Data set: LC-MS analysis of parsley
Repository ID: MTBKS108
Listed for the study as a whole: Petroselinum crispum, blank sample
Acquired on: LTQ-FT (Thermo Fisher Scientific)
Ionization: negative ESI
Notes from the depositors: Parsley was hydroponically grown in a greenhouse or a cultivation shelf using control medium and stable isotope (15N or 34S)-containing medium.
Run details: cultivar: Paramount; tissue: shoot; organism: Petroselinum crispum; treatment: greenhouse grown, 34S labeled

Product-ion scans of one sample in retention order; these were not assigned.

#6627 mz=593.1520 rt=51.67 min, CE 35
284.121 13
299.124 100
341.121 4
373.244 3
398.990 4
415.271 2
416.396 11
417.255 7
473.318 4

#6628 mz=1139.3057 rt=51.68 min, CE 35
527.325 57
719.023 37
779.721 24
876.270 32
904.318 45
959.340 23
978.311 76
1006.469 25
1092.135 100
1122.222 82

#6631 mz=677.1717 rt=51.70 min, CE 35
591.199 4
633.179 100

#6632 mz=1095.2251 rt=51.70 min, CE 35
503.555 14
504.385 10
555.549 10
587.213 14
605.349 9
919.525 100
1050.717 8
1051.606 38
1076.563 12
1077.655 15

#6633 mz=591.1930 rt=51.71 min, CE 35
216.184 17
396.984 12
415.191 52
416.270 45
427.169 10
445.238 53
446.251 100
459.775 10
574.056 58
582.786 16

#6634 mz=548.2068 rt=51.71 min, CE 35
199.161 30
241.131 28
253.112 100
254.115 10
263.013 7
269.104 6
295.055 15
325.127 17
385.133 10
487.185 6

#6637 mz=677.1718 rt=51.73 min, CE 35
591.284 3
633.154 100

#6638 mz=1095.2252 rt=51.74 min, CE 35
662.436 3
771.255 3
919.400 100
962.650 4
1014.594 7
1035.720 8
1047.316 4
1051.559 22
1076.071 3
1077.115 3

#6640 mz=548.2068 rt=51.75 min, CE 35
199.081 37
241.210 39
253.062 100
254.064 10
263.062 10
269.111 22
295.160 14
325.166 23
385.080 17
487.219 8

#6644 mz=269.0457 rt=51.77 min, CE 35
117.033 9
148.925 26
150.918 14
181.118 14
183.056 20
196.057 8
197.024 19
201.002 17
225.080 100
227.108 20

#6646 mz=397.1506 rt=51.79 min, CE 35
193.208 7
235.199 100
295.012 4
325.081 8
337.046 14
341.111 3
353.054 3
363.345 5
369.311 5
382.280 4

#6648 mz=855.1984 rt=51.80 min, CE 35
417.203 32
485.182 43
591.220 100
623.277 54
679.486 33
681.325 88
699.080 55
807.070 28
811.163 42
837.170 97

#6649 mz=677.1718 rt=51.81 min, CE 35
591.249 4
592.226 3
633.229 73
634.195 100
645.187 2
659.194 3

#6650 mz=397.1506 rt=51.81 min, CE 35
192.923 14
235.154 100
258.987 7
277.211 10
324.877 7
335.072 7
337.105 8
352.786 19
369.288 13
382.417 8

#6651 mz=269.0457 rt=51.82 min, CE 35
149.032 28
150.961 13
181.055 18
183.117 19
196.122 9
197.094 18
201.112 20
224.093 17
225.104 100
227.051 24

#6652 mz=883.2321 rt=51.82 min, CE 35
291.203 92
367.045 92
659.008 46
719.764 17
797.643 13
838.142 79
839.025 100
864.274 22
865.397 44
867.439 12

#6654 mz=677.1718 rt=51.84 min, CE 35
588.322 3
591.270 2
592.227 3
633.201 62
634.248 100

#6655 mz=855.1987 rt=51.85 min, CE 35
591.542 69
592.306 58
664.353 47
682.361 40
699.285 47
715.376 38
721.270 40
810.069 56
811.332 73
837.928 100

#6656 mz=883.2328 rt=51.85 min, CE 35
291.190 48
367.207 84
411.021 9
545.003 13
659.005 37
707.242 9
822.944 12
838.830 100
864.593 12
865.408 30

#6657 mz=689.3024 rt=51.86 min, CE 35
337.143 3
525.313 3
526.432 7
589.282 100
629.187 3
647.148 3

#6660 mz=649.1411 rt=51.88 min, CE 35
472.076 35
473.464 32
503.177 34
588.173 35
589.226 51
604.415 64
605.289 100
606.372 39
630.309 71
631.286 70

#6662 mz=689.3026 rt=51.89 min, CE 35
337.167 4
525.607 2
526.502 6
589.269 100
629.182 2

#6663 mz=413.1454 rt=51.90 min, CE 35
178.972 8
194.034 16
209.016 100

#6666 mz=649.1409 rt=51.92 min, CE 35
473.395 23
503.173 24
587.472 26
588.306 36
589.319 46
604.225 41
605.200 100
607.238 30
630.235 43
631.237 68

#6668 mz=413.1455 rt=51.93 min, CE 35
179.092 7
194.083 15
209.113 100
268.059 5
269.078 6
291.024 2

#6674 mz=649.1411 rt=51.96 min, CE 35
473.484 98
524.976 30
590.231 36
605.536 38
606.297 45
608.241 31
613.347 39
614.115 39
631.331 99
632.220 100

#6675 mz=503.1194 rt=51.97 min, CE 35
283.026 3
284.073 8
285.118 6
298.091 11
299.126 35
300.188 26
443.163 7
444.185 14
488.160 41
489.134 100

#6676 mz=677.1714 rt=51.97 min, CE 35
503.319 7
587.522 5
588.228 11
589.263 5
618.322 3
619.398 4
634.114 68
635.189 100
660.194 4
661.464 10

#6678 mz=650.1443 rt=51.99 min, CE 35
473.443 38
481.897 29
587.311 31
590.292 39
606.338 27
607.085 28
608.221 26
614.302 38
631.262 83
632.361 100

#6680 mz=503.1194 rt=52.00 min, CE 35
283.099 4
284.096 12
285.132 6
298.185 20
299.170 54
300.103 22
443.208 16
444.266 13
488.156 100
489.138 94

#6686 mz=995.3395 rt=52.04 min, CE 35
699.468 28
793.132 21
818.932 100
850.795 13
910.580 29
933.520 14
951.859 27
954.886 15
976.736 28
977.737 20

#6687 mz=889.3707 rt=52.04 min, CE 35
545.167 26
563.524 16
736.077 12
801.202 13
817.459 13
827.552 12
843.994 12
845.207 100
866.790 16
871.311 17

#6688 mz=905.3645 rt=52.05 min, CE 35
444.689 14
545.344 13
546.905 11
563.138 27
569.344 7
635.205 8
729.552 11
761.412 13
875.302 100
885.952 15

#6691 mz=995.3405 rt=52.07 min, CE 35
546.599 34
572.754 39
619.336 48
624.239 100
820.621 35
874.772 24
935.484 16
952.198 65
964.195 32
978.271 82

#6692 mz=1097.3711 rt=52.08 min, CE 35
400.243 15
589.642 13
904.337 13
920.509 84
921.466 100
935.096 21
1052.548 29
1053.462 19
1061.787 15
1079.409 66

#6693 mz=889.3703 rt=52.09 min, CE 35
580.219 19
631.058 22
709.194 21
775.619 14
780.939 21
802.469 27
829.476 15
845.214 100
847.412 15
871.320 69

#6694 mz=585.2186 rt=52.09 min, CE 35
254.150 2
269.163 8
272.095 3
285.088 3
381.154 2
399.120 100
417.101 25
541.220 4
566.235 3
567.315 2

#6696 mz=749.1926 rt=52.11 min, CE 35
300.232 9
587.264 5
647.245 17
661.185 31
687.161 13
701.263 9
703.091 5
704.532 15
705.169 100
731.340 9

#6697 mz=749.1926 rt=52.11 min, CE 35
526.278 20
573.314 27
688.300 27
702.530 24
704.064 47
705.490 56
706.285 98
707.374 17
731.455 60
732.357 100

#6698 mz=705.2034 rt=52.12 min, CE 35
587.198 29
605.255 10
647.174 37
659.139 7
661.123 100
673.275 2
687.145 44

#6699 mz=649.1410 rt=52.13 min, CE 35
474.388 13
475.433 40
504.455 9
505.248 100
519.388 15
606.408 9
609.337 8
615.341 9
632.314 33
633.384 27

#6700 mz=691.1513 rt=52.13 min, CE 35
589.638 40
590.311 100
591.291 36
615.190 35
631.276 16
647.147 32
648.228 15
658.216 28
659.247 34
673.293 50

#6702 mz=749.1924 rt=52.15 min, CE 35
518.338 24
525.193 28
574.142 50
588.137 28
702.372 79
705.483 51
706.333 100
720.332 78
731.234 94
732.318 66

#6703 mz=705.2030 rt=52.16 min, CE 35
587.250 25
605.191 9
647.245 21
659.059 8
661.135 100
687.139 38

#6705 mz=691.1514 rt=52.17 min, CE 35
515.412 12
589.504 27
590.282 100
591.385 25
615.228 16
630.420 12
631.380 12
658.312 18
659.334 18
673.348 30

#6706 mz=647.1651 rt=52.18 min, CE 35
587.181 100
605.168 41

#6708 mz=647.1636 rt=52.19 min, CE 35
587.194 100
605.266 34

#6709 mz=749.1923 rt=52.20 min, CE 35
477.042 27
555.281 18
574.319 18
587.223 14
681.112 10
691.259 27
707.233 100
709.270 12
732.295 19
733.151 33

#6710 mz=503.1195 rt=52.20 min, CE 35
283.007 4
284.069 9
298.076 14
299.086 38
313.214 2
341.061 4
428.098 2
443.129 14
488.127 100

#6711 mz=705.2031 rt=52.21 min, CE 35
563.114 4
587.123 15
588.189 20
605.863 11
648.094 13
660.084 37
661.282 19
662.131 100
687.277 12
688.132 41

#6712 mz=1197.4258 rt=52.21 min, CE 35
475.313 31
544.814 15
545.521 13
563.035 17
731.165 13
909.641 26
927.220 100
1021.313 19
1091.576 22
1179.272 55

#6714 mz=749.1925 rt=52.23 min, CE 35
415.243 23
574.459 16
607.232 11
661.282 10
663.321 18
665.187 12
689.149 14
691.573 12
706.942 100
733.416 22

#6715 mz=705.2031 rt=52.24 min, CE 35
587.376 8
588.328 20
605.142 5
606.162 9
648.246 11
660.248 15
661.277 34
662.218 100
687.364 16
688.288 39

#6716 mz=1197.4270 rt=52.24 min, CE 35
475.430 8
545.138 39
563.375 21
633.146 9
796.817 8
825.259 8
927.558 100
957.186 13
1021.443 31
1179.415 54

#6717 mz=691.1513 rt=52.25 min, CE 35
259.211 25
515.415 40
590.261 23
591.278 100
615.225 15
631.269 54
641.220 38
647.150 19
659.295 69
673.359 100

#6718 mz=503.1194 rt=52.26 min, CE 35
283.098 3
284.105 10
297.074 2
298.076 13
299.047 44
313.150 3
341.171 4
443.182 14
485.370 3
488.233 100

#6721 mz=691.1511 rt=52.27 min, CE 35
259.150 36
515.311 59
590.232 25
591.322 100
592.431 14
615.375 37
631.302 65
647.329 38
659.368 73
673.353 78

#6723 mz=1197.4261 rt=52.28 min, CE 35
633.555 58
634.385 18
752.322 30
927.453 100
928.316 66
1021.392 24
1022.371 34
1074.214 16
1180.145 99
1180.754 69

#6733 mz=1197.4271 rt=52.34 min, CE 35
390.219 11
546.279 45
614.945 20
633.556 14
732.465 28
811.547 11
927.868 58
1022.427 100
1120.616 17
1180.348 92

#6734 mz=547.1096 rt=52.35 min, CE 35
269.170 47
270.080 33
271.112 14
443.160 31
471.140 47
499.975 18
501.206 100
502.247 24
503.300 13
529.421 13
